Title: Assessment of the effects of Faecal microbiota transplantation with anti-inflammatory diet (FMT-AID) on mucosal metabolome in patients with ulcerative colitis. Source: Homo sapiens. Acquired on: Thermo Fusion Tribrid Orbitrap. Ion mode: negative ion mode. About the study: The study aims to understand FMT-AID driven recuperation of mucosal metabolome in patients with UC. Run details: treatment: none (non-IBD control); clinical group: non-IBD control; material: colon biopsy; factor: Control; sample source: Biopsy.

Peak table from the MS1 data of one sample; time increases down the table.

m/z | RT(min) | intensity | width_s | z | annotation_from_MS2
255.1605 | 9.73 | 7.0e5 | 7 | 1 | C14H23O4-
558.3348 | 9.73 | 4.0e5 | 12 | 1 |
227.1654 | 9.73 | 3.9e5 | 7 | - |
263.1657 | 9.73 | 3.5e5 | 7 | - |
451.2713 | 9.73 | 3.4e5 | 7 | 1 |
194.0823 | 9.76 | 1.1e6 | 7 | - |
435.2513 | 9.79 | 2.3e7 | 7 | 1 | C23H35N2O6-
471.2284 | 9.79 | 2.8e6 | 5 | 1 | C23H36ClN2O6-
498.2469 | 9.79 | 6.1e5 | 5 | 1 |
291.1608 | 9.79 | 6.0e5 | 7 | 1 | C17H23O4-
231.1605 | 9.79 | 3.8e5 | 10 | 1 |
503.2387 | 9.79 | 3.7e5 | 5 | - | C24H36N2NaO8-
327.2337 | 9.84 | 5.8e6 | 16 | 1 | C22H31O2-
433.2358 | 9.84 | 6.3e5 | 7 | 1 |
160.8421 | 9.84 | 6.0e5 | 11 | - |
162.8392 | 9.84 | 5.5e5 | 11 | - |
390.2410 | 9.87 | 2.3e6 | 7 | 1 | C21H32N3O4-
480.3110 | 9.90 | 3.0e7 | 14 | 1 |
548.2984 | 9.90 | 1.1e6 | 18 | 1 |
257.1764 | 9.90 | 4.0e5 | 7 | - |
580.2364 | 9.90 | 3.9e5 | 14 | 1 |
439.1357 | 9.90 | 3.0e5 | 13 | 1 |
464.3031 | 9.93 | 1.8e6 | 11 | 1 |
303.2258 | 9.93 | 5.0e5 | 11 | 1 |
488.3157 | 9.93 | 3.2e5 | 14 | 1 |
303.2338 | 9.96 | 5.4e7 | 12 | 1 |
403.1593 | 9.96 | 1.0e6 | 11 | 1 |
607.4749 | 9.96 | 6.3e5 | 11 | 1 | C40H63O4-
255.2335 | 9.96 | 4.6e5 | 7 | - |
444.3344 | 9.96 | 3.8e5 | 7 | - |
266.1040 | 9.99 | 4.2e6 | 7 | 1 |
115.9208 | 9.99 | 4.0e6 | 7 | - |
371.2213 | 9.99 | 1.8e6 | 12 | 1 |
339.2102 | 9.99 | 3.7e5 | 12 | 1 |
277.1817 | 10.02 | 1.9e6 | 9 | 1 | C17H25O3-
281.2488 | 10.02 | 6.5e5 | 5 | - |
470.3499 | 10.02 | 5.0e5 | 5 | - | C26H48NO6-
215.1655 | 10.02 | 4.5e5 | 9 | - |
311.2231 | 10.02 | 4.4e5 | 12 | 1 |
279.1976 | 10.05 | 2.4e7 | 7 | 1 |
116.9285 | 10.05 | 3.2e6 | 16 | - |
583.4383 | 10.05 | 3.7e5 | 5 | - |
347.1848 | 10.08 | 2.8e6 | 7 | 1 | C18H28NaO5-
311.1693 | 10.08 | 1.6e6 | 49 | - | C17H27O3S-
233.1550 | 10.08 | 1.4e6 | 7 | 1 |
259.0287 | 10.08 | 8.6e5 | 100 | 1 | C10H11O6S-
297.1536 | 10.08 | 7.0e5 | 55 | 1 | C16H25O3S-
116.9213 | 10.08 | 5.8e5 | 72 | - |
315.1739 | 10.08 | 4.9e5 | 7 | - |
239.1656 | 10.08 | 4.2e5 | 7 | - |
261.1864 | 10.08 | 3.3e5 | 5 | - |
415.1724 | 10.08 | 3.3e5 | 5 | - |
398.1331 | 10.08 | 3.2e5 | 9 | 1 |
379.1590 | 10.11 | 8.5e5 | 11 | 1 |
335.2236 | 10.11 | 3.7e5 | 13 | 1 |
452.3158 | 10.11 | 3.3e5 | 9 | 1 |
279.2325 | 10.14 | 3.9e6 | 13 | 1 | C18H31O2-
130.9442 | 10.14 | 1.8e6 | 9 | - |
343.2498 | 10.14 | 4.3e5 | 9 | 1 | C19H35O5-
313.2390 | 10.14 | 3.8e5 | 13 | 1 |
453.2870 | 10.17 | 1.5e6 | 7 | 1 | C25H41O7-
407.2813 | 10.17 | 9.7e5 | 7 | - | C24H39O5-
277.1453 | 10.17 | 6.5e5 | 11 | 1 |
162.8392 | 10.20 | 2.0e6 | 7 | - |
293.2129 | 10.20 | 8.9e5 | 9 | 1 |
126.8811 | 10.20 | 8.4e5 | 11 | - |
164.8362 | 10.20 | 6.3e5 | 11 | - |
170.8710 | 10.20 | 6.1e5 | 7 | - |
190.9286 | 10.20 | 5.4e5 | 7 | - |
172.8680 | 10.20 | 4.5e5 | 14 | - |
146.9386 | 10.20 | 3.2e5 | 7 | - |
158.9786 | 10.20 | 3.1e5 | 7 | 1 |
180.8998 | 10.20 | 3.1e5 | 7 | - |
124.0074 | 10.20 | 3.1e5 | 7 | - |
281.2128 | 10.23 | 2.5e6 | 7 | 1 |
594.3793 | 10.23 | 2.4e6 | 11 | 1 | LPC 20:1, C28H56NO7P [M+HCOO]-
448.3081 | 10.26 | 2.1e6 | 14 | 1 | C26H42NO5-
315.2547 | 10.26 | 4.4e5 | 7 | 1 | C18H35O4-
506.3264 | 10.29 | 4.7e6 | 10 | 1 |
253.0835 | 10.29 | 2.1e6 | 25 | 1 | C11H13N2O5-
317.2128 | 10.29 | 8.7e5 | 9 | 1 |
269.2128 | 10.32 | 1.3e6 | 9 | 1 |
471.2433 | 10.32 | 5.5e5 | 47 | 1 | C24H39O7S-
285.2077 | 10.32 | 5.1e5 | 7 | 1 |
241.1813 | 10.32 | 4.2e5 | 7 | 1 |
271.2284 | 10.37 | 1.6e6 | 9 | 1 |
295.2285 | 10.40 | 2.5e7 | 7 | 1 | C18H31O3-
363.2162 | 10.40 | 1.6e6 | 7 | 1 | C19H32NaO5-
481.3659 | 10.40 | 9.5e5 | 7 | 1 |
567.3121 | 10.40 | 7.0e5 | 7 | 1 |
331.2053 | 10.40 | 3.9e5 | 5 | - |
498.3562 | 10.40 | 3.3e5 | 7 | - |
144.9235 | 10.40 | 3.1e5 | 42 | - |
115.9208 | 10.43 | 5.3e6 | 14 | - |
116.9283 | 10.43 | 3.1e6 | 10 | - |
250.1453 | 10.43 | 1.4e6 | 7 | 1 |
307.2285 | 10.43 | 1.0e6 | 7 | 1 |
319.2286 | 10.46 | 8.3e6 | 9 | 1 |
276.1611 | 10.46 | 1.5e6 | 9 | 1 |
293.2131 | 10.46 | 1.3e6 | 9 | 1 |
